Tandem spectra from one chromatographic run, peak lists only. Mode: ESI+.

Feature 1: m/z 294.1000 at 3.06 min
132.090 [18]
133.111 [8]
160.106 [100]
161.072 [61]
247.170 [8]
248.120 [10]

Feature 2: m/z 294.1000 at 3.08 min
132.081 [17]
133.075 [7]
160.089 [100]
161.053 [59]
247.118 [8]
248.135 [8]

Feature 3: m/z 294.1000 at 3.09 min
132.088 [17]
133.061 [9]
160.085 [100]
161.047 [74]
247.124 [6]
248.103 [11]

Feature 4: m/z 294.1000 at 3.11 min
132.087 [17]
133.086 [7]
160.077 [100]
161.065 [49]
247.148 [7]
248.152 [9]

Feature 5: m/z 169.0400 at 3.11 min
123.153 [5]
126.019 [7]
141.079 [100]
151.095 [11]
152.032 [32]

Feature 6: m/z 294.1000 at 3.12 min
132.104 [16]
133.131 [10]
160.074 [100]
161.080 [81]
247.112 [6]
248.147 [11]

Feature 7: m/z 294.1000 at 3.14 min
132.117 [18]
133.137 [8]
160.128 [100]
161.090 [65]
247.176 [6]
248.188 [10]

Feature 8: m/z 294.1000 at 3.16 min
132.121 [19]
133.108 [8]
160.094 [100]
161.062 [62]
247.159 [8]
248.168 [9]

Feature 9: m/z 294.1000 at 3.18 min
132.111 [18]
133.126 [7]
160.100 [100]
161.074 [55]
247.188 [6]
248.135 [10]

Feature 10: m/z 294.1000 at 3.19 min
132.096 [17]
133.099 [6]
160.098 [100]
161.068 [45]
247.138 [9]
248.122 [7]

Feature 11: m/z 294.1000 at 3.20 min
132.097 [17]
133.081 [10]
160.105 [100]
161.083 [73]
247.203 [7]
248.145 [11]

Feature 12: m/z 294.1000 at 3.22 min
132.095 [17]
133.103 [6]
160.067 [100]
161.067 [45]
247.124 [8]
248.118 [6]

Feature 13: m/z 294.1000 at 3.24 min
132.090 [16]
133.086 [9]
160.073 [100]
161.050 [72]
247.159 [6]
248.157 [10]

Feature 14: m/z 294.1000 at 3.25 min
132.094 [18]
133.093 [8]
160.065 [100]
161.037 [65]
247.119 [8]
248.156 [11]

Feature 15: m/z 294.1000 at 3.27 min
132.075 [18]
133.069 [10]
160.074 [100]
161.035 [72]
247.097 [7]
248.146 [10]

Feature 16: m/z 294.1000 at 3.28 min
132.074 [17]
133.088 [9]
160.061 [100]
161.040 [70]
247.124 [7]
248.130 [11]

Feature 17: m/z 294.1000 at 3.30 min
132.094 [18]
133.085 [7]
160.053 [100]
161.078 [56]
247.141 [7]
248.125 [9]

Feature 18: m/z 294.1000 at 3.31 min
132.093 [17]
133.106 [6]
160.072 [100]
161.056 [47]
247.142 [8]
248.134 [8]

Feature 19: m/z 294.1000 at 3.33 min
132.084 [19]
133.093 [8]
160.067 [100]
161.055 [63]
247.118 [7]
248.120 [9]

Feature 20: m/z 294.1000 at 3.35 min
132.090 [16]
133.093 [9]
160.079 [100]
161.064 [67]
247.164 [6]
248.126 [11]

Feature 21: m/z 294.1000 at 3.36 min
132.080 [17]
133.055 [6]
160.066 [100]
161.042 [50]
247.153 [8]
248.109 [7]

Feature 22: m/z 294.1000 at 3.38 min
132.076 [18]
133.082 [10]
160.091 [100]
161.037 [72]
247.107 [6]
248.133 [11]

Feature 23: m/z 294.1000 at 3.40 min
132.073 [17]
133.093 [5]
160.056 [100]
161.018 [43]
247.109 [8]
248.126 [8]

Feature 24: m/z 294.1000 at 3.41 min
132.087 [17]
133.077 [7]
160.075 [100]
161.067 [56]
247.150 [7]
248.131 [10]

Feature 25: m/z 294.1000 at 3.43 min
132.116 [19]
133.110 [9]
160.101 [100]
161.066 [72]
247.150 [6]
248.155 [11]

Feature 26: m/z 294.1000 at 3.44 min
132.102 [18]
133.085 [6]
160.049 [100]
161.055 [44]
247.129 [8]
248.134 [8]

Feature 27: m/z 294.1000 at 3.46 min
132.091 [18]
133.100 [6]
160.062 [100]
161.063 [46]
247.112 [7]
248.181 [7]

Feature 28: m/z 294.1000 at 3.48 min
132.110 [17]
133.100 [9]
160.074 [100]
161.079 [66]
247.146 [6]
248.094 [11]

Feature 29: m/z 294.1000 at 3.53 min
132.079 [19]
133.082 [7]
160.050 [100]
161.044 [54]
247.133 [7]
248.139 [9]

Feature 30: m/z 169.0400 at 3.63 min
126.056 [10]
141.049 [100]
151.999 [33]

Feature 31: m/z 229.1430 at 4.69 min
111.099 [7]
129.103 [39]
141.128 [5]
142.128 [11]
147.128 [46]
193.148 [14]
211.145 [100]
211.757 [4]

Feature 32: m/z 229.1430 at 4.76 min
111.085 [6]
129.102 [38]
141.103 [4]
142.116 [11]
147.084 [45]
193.103 [11]
211.168 [100]

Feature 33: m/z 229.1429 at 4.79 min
83.117 [4]
111.086 [6]
129.102 [35]
141.084 [4]
142.068 [9]
147.067 [42]
193.133 [12]
211.112 [100]

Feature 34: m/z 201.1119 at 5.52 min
101.109 [4]
111.101 [28]
129.104 [100]
147.091 [6]
169.053 [3]
183.066 [97]

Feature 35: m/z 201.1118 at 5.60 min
111.087 [29]
129.107 [95]
147.074 [6]
183.083 [100]

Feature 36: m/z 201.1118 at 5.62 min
101.127 [4]
111.122 [28]
129.103 [100]
147.083 [8]
155.030 [3]
169.153 [4]
183.090 [94]

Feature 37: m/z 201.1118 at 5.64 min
101.112 [4]
111.098 [31]
129.075 [97]
147.063 [7]
169.049 [3]
183.073 [100]

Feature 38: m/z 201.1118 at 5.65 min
101.084 [3]
111.080 [28]
129.073 [99]
147.110 [8]
168.970 [3]
183.101 [100]

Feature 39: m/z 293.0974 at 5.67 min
86.121 [4]
114.131 [3]
132.121 [100]
134.121 [3]
247.121 [65]
249.053 [6]
275.222 [5]

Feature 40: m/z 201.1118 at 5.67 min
101.107 [4]
111.083 [29]
129.050 [100]
147.061 [7]
183.063 [100]

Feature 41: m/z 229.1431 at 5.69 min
111.087 [7]
129.102 [39]
141.157 [5]
142.122 [5]
147.073 [43]
193.130 [12]
211.160 [100]

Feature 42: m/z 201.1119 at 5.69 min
101.126 [4]
111.061 [28]
129.090 [100]
147.079 [7]
169.003 [3]
183.079 [100]

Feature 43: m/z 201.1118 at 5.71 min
111.095 [30]
129.077 [98]
147.094 [7]
183.097 [100]

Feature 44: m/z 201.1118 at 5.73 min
101.085 [4]
111.062 [28]
129.048 [97]
147.060 [8]
183.102 [100]

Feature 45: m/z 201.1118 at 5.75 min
101.122 [4]
111.074 [30]
129.058 [94]
147.072 [7]
165.094 [3]
183.057 [100]

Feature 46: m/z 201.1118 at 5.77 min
111.105 [31]
129.068 [100]
147.054 [7]
169.113 [3]
183.108 [99]
185.056 [3]

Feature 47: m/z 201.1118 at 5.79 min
101.110 [4]
111.104 [28]
129.089 [93]
147.106 [7]
183.127 [100]

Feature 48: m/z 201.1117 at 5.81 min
101.069 [4]
111.067 [28]
129.096 [95]
147.046 [7]
169.053 [3]
183.096 [100]

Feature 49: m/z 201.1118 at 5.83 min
101.115 [4]
111.087 [27]
129.082 [100]
147.024 [8]
183.109 [100]

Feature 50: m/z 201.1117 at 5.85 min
101.123 [4]
111.077 [29]
129.073 [95]
147.072 [8]
155.083 [3]
183.120 [100]

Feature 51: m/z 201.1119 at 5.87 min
101.121 [4]
111.097 [27]
129.076 [97]
147.080 [8]
183.090 [100]

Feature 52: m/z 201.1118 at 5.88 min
101.134 [4]
111.132 [27]
129.115 [98]
147.116 [7]
183.124 [100]

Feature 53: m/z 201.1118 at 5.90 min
101.121 [4]
111.092 [29]
129.053 [97]
147.037 [7]
183.088 [100]

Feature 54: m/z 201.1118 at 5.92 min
101.098 [4]
111.084 [28]
129.030 [100]
147.050 [7]
183.117 [100]

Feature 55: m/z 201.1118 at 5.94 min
101.092 [4]
111.076 [29]
129.037 [100]
147.035 [7]
155.000 [4]
183.098 [100]

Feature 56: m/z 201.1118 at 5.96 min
101.092 [4]
111.087 [30]
129.046 [100]
147.080 [7]
183.102 [98]

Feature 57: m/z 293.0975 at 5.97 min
132.153 [100]
134.151 [3]
247.120 [64]
249.078 [7]
275.223 [5]

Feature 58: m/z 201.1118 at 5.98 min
101.094 [5]
111.076 [27]
129.058 [97]
147.027 [6]
183.051 [100]

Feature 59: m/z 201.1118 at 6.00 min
101.127 [4]
111.102 [31]
129.064 [100]
147.112 [8]
183.116 [100]

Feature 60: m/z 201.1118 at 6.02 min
111.109 [30]
129.087 [96]
147.147 [7]
183.109 [100]

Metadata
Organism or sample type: Homo sapiens
MS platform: LTQ Orbitrap Velos (Thermo Scientific)
Material: maternal plasma
Data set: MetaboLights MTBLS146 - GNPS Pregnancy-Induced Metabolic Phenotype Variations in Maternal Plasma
